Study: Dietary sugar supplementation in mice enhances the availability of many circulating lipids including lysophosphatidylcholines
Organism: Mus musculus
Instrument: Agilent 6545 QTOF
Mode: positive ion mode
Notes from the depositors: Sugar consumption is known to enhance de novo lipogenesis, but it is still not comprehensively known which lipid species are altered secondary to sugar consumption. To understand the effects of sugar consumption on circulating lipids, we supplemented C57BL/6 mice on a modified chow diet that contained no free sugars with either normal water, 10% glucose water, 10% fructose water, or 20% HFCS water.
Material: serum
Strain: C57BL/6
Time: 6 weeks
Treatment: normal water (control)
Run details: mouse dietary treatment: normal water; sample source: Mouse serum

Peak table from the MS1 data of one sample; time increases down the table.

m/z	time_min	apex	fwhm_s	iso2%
257.1	1.66	1.5e3	6	-
211.1	1.66	9.8e2	9	-
184.2	1.66	7.2e2	4	-
792.8	1.66	5.6e2	79	-
224.2	1.67	4.1e2	5	-
159.1	1.68	1.1e3	9	-
434.9	1.69	3.0e2	6	-
220.1	1.70	1.3e3	4	-
181.2	1.70	1.0e3	10	-
327.1	1.70	2.6e2	3	-
222.1	1.71	5.6e2	8	-
326.3	1.71	4.7e2	2	-
240.2	1.71	4.5e2	5	-
280.3	1.71	3.3e2	6	-
334.3	1.71	1.5e3	4	-
668.5	1.71	6.3e2	16	-
403.2	1.71	5.3e2	13	-
266.2	1.72	1.6e3	4	-
161.1	1.72	3.3e2	6	-
244.2	1.73	7.3e2	5	-
265.1	1.73	5.7e2	8	-
246.2	1.73	4.4e2	3	-
202.2	1.73	3.6e2	4	-
198.2	1.74	1.3e3	5	-
225.1	1.74	1.0e3	7	-
445.6	1.74	7.9e2	11	-
230.2	1.74	5.1e2	5	-
207.1	1.74	4.3e2	4	-
668.0	1.75	7.6e2	12	-
241.1	1.75	3.5e2	3	-
163.1	1.76	4.4e2	7	-
180.2	1.76	4.2e2	5	-
184.2	1.76	1.3e3	6	-
466.2	1.76	8.4e2	7	-
446.0	1.76	5.8e2	18	-
315.2	1.76	3.7e2	4	-
293.2	1.76	3.0e2	7	-
449.2	1.77	1.1e3	7	-
393.1	1.78	2.7e2	3	-
278.2	1.80	1.8e3	7	-
583.9	1.81	1.6e3	8	-
243.2	1.81	4.4e2	6	-
171.1	1.81	1.2e3	4	-
473.1	1.81	6.1e2	6	-
195.2	1.81	4.0e2	7	-
538.3	1.82	4.8e2	7	-
552.3	1.83	4.1e2	5	-
279.3	1.83	3.1e2	3	-
274.2	1.84	8.3e2	6	-
389.6	1.84	5.7e2	9	-
716.4	1.84	3.2e2	7	-
347.2	1.85	1.1e3	5	-
280.3	1.85	4.9e2	8	-
209.2	1.85	4.0e2	16	-
221.2	1.86	4.3e2	6	-
357.2	1.86	5.7e2	5	-
257.2	1.86	4.0e2	4	-
292.3	1.86	2.7e2	3	-
228.2	1.87	1.6e3	9	-
398.3	1.87	7.4e2	6	-
279.2	1.87	5.0e2	13	-
240.2	1.87	3.6e2	3	-
369.3	1.87	3.0e2	9	-
239.2	1.88	1.0e3	6	-
373.2	1.88	9.6e2	5	-
175.1	1.88	8.7e2	5	-
512.3	1.88	4.5e2	3	-
193.2	1.89	7.2e2	6	-
211.2	1.89	5.5e2	13	-
280.3	1.89	5.3e2	3	-
486.4	1.89	2.9e2	3	-
440.3	1.89	2.7e2	6	-
200.2	1.90	1.8e3	4	-
236.2	1.90	4.2e2	3	-
244.2	1.90	4.0e2	3	-
467.3	1.90	4.0e2	5	-
248.2	1.90	4.0e2	9	-
351.2	1.91	1.2e3	6	-
447.3	1.91	4.7e2	3	-
368.3	1.91	1.5e3	6	-
425.3	1.91	1.1e3	5	-
193.2	1.91	4.0e2	4	-
433.2	1.93	1.1e3	10	-
163.1	1.93	6.7e2	6	-
418.2	1.93	4.8e2	9	-
391.2	1.93	4.2e2	5	-
504.3	1.94	8.0e2	4	-
219.1	1.94	6.3e2	6	-
264.1	1.94	5.4e2	7	-
533.3	1.94	5.2e2	8	-
623.4	1.94	4.5e2	3	-
250.1	1.95	8.1e2	7	-
514.4	1.95	4.7e2	12	-
223.2	1.95	3.6e2	5	-
505.3	1.95	1.2e3	7	-
246.2	1.95	1.1e3	4	-
189.1	1.95	7.6e2	8	-
231.1	1.95	4.0e2	5	-
811.3	1.96	1.8e3	7	21
203.1	1.96	1.1e3	7	-
